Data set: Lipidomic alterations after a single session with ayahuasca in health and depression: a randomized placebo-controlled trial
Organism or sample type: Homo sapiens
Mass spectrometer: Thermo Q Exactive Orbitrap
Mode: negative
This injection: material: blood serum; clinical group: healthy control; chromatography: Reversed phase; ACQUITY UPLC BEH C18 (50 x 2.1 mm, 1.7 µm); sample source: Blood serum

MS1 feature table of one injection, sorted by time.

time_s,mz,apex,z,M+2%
3,564.9941,9.3e4,-,-
5,226.9866,8.3e4,-,-
6,210.9387,4.2e5,-,-
6,159.0298,1.4e5,-,-
6,162.8390,1.2e5,-,-
6,131.0349,1.1e5,-,-
6,125.9907,9.0e4,-,-
6,253.9781,8.6e4,-,-
7,127.0764,1.1e5,-,-
7,163.0611,1.0e5,-,-
7,118.0411,9.7e4,-,-
8,332.8592,2.4e5,-,-
8,208.8551,1.4e5,-,-
8,139.0229,1.0e5,-,-
8,261.1342,1.0e5,-,-
8,500.1514,1.6e5,-,-
8,138.9706,1.4e5,-,-
8,233.1027,1.2e5,-,-
8,126.9956,1.1e5,-,-
8,235.0458,1.0e5,-,-
8,143.0349,1.0e5,-,-
8,113.0244,1.0e5,-,-
8,207.0510,8.5e4,-,-
9,579.5350,1.6e5,-,-
9,268.9460,1.6e5,-,-
9,360.9385,1.1e5,-,-
9,196.9761,9.8e4,-,-
9,253.1443,9.6e4,-,-
9,339.3262,9.5e4,-,-
9,168.0301,8.3e4,-,-
10,330.8923,3.8e5,-,-
10,174.9373,2.9e5,-,-
10,513.1648,2.4e5,-,-
10,504.8568,1.9e5,-,-
10,465.4309,1.6e5,-,-
10,234.9137,1.6e5,-,-
10,532.8885,1.4e5,-,-
10,591.1420,1.2e5,-,-
10,115.0036,1.2e5,-,-
10,275.0773,1.2e5,-,-
10,169.0506,1.0e5,-,-
10,271.9251,1.0e5,-,-
11,340.9303,4.4e5,-,-
11,191.0197,2.7e5,-,-
11,262.9530,2.6e5,-,-
11,418.9075,2.4e5,-,-
11,577.1263,2.4e5,-,-
11,216.9091,2.3e5,-,-
11,221.8004,2.3e5,-,-
11,314.7287,1.6e5,-,-
11,205.0353,1.6e5,-,-
11,283.1915,1.1e5,-,-
11,199.0069,1.1e5,-,-
11,117.0193,9.7e4,-,-
11,312.8904,7.8e4,-,-
11,125.9001,3.0e5,-,-
11,163.0247,2.4e5,-,-
11,486.1356,1.8e5,-,-
11,203.0926,1.4e5,-,-
11,299.9560,8.7e4,-,-
12,412.8404,1.6e5,-,-
12,127.8973,1.4e5,-,-
12,185.0455,9.4e4,-,-
12,333.1553,8.6e4,-,-
12,154.9186,8.6e4,-,-
13,203.0195,1.2e5,-,-
13,454.9808,9.8e4,-,-
13,214.8327,2.7e5,-,-
13,334.8634,1.5e5,-,-
13,216.8303,1.3e5,-,-
13,300.9527,1.2e5,-,-
13,175.9540,1.1e5,-,-
13,472.8071,1.1e5,-,-
13,243.0873,1.1e5,-,-
13,289.1291,9.9e4,-,-
13,131.0713,9.8e4,-,-
14,136.8915,3.9e5,-,-
14,212.8346,2.6e5,-,-
14,135.8947,1.4e5,-,-
14,311.2954,1.3e5,-,-
14,310.7331,1.1e5,-,-
14,229.1444,1.1e5,-,-
15,192.9112,2.0e5,-,-
15,214.9686,1.4e5,-,-
15,294.8958,1.1e5,-,-
15,431.2282,1.0e5,-,-
15,303.7653,8.0e4,-,-
16,350.8602,3.1e5,-,-
16,312.7311,1.7e5,-,-
16,359.1710,1.2e5,-,-
16,573.8048,9.3e4,-,-
16,208.8527,9.1e4,-,-
16,223.0284,8.5e4,-,-
16,445.8628,2.7e5,-,-
16,272.8952,1.6e5,-,-
16,173.1181,1.0e5,-,-
16,171.0199,1.0e5,-,-
16,359.2077,8.7e4,-,-
16,253.1444,8.4e4,-,-
18,494.8279,1.4e5,-,-
18,213.0768,9.8e4,-,-
18,175.0975,9.3e4,-,-
18,178.0953,7.8e4,-,-
18,125.9002,2.8e5,-,-
18,117.9287,1.2e5,-,-
18,113.0608,1.1e5,-,-
19,273.8833,2.6e5,-,-
19,286.8986,1.6e5,-,-
19,504.8302,1.5e5,-,-
19,215.1651,8.8e4,-,-
20,521.8432,1.9e5,-,-
20,114.9362,1.8e5,-,-
20,294.9424,1.4e5,-,-
20,331.1398,1.3e5,-,-
20,428.8376,1.1e5,-,-
20,147.9465,1.1e5,-,-
20,401.2179,9.2e4,-,-
20,241.1807,8.9e4,-,-
20,117.0557,7.7e4,-,-
21,502.8332,2.1e5,-,-
21,432.9879,1.4e5,-,-
21,369.8823,8.7e4,-,-
21,275.1136,8.4e4,-,-
21,233.0197,8.1e4,-,-
21,183.0047,7.9e4,-,-
21,358.9515,3.1e5,-,-
21,271.8981,1.4e5,-,-
21,353.8568,1.3e5,-,-
21,316.8858,8.4e4,-,-
21,387.2022,7.9e4,-,-
21,543.2835,7.9e4,-,-
22,492.8481,1.8e5,-,-
22,350.8721,1.5e5,-,-
22,413.8239,1.3e5,-,-
22,503.8324,1.2e5,-,-
22,212.9360,1.2e5,-,-
22,312.9064,1.2e5,-,-
22,600.8179,1.1e5,-,-
22,331.9555,1.1e5,-,-
22,310.9563,1.0e5,-,-
22,574.8029,9.7e4,-,-
23,431.8349,4.2e5,-,-
23,449.8455,2.7e5,-,-
23,690.7108,1.3e5,-,-
23,172.9499,1.3e5,-,-
23,568.8281,1.2e5,-,-
23,389.1814,9.8e4,-,-
23,767.6899,9.2e4,-,-
23,688.7131,3.2e5,-,-
23,329.9584,2.3e5,-,-
23,436.8582,1.4e5,-,-
23,315.9349,1.4e5,-,-
23,402.9952,1.2e5,-,-
23,375.1658,1.1e5,-,-
23,354.8542,1.1e5,-,-
23,299.1497,1.0e5,-,-
23,631.7430,9.7e4,-,-
23,289.1294,9.4e4,-,-
23,396.8599,9.2e4,-,-
23,632.7714,9.0e4,-,-
24,490.8512,4.1e5,1,-
24,406.9361,3.6e5,1,59
24,522.8406,3.2e5,-,-
24,394.8630,2.1e5,-,-
24,598.8208,1.6e5,-,-
24,116.9345,1.0e5,-,-
24,187.1339,9.7e4,-,-
24,297.9170,8.7e4,-,-
25,768.6880,1.1e5,-,-
25,484.9136,9.4e4,-,-
25,353.9485,8.9e4,-,-
25,339.2899,8.8e4,-,-
25,570.8265,8.6e4,-,-
25,524.8388,8.4e4,-,-
26,237.9502,3.0e5,-,-
26,388.8790,1.0e5,-,-
26,343.1760,8.7e4,-,-
26,219.0071,1.1e5,-,-
26,259.0822,9.3e4,-,-
26,611.7901,8.1e4,-,-
27,360.9484,1.6e5,-,-
27,271.2281,7.9e4,-,-
27,225.1133,7.8e4,-,-
28,375.8938,2.9e5,-,-
28,470.8851,2.3e5,-,-
28,472.8825,9.6e4,-,-
28,217.0716,9.5e4,-,-
28,472.8421,9.4e4,-,-
28,236.9530,3.6e5,1,-
28,376.9440,2.6e5,-,-
28,572.8049,2.2e5,-,-
28,230.9346,1.5e5,-,-
28,529.8522,1.5e5,-,-
28,523.8403,1.1e5,-,-
28,431.2285,9.2e4,-,-
29,628.7462,4.6e5,-,-
29,551.7684,2.2e5,-,-
29,199.0527,1.0e5,-,-
29,491.8011,7.9e4,-,-
30,510.8098,3.2e5,1,-
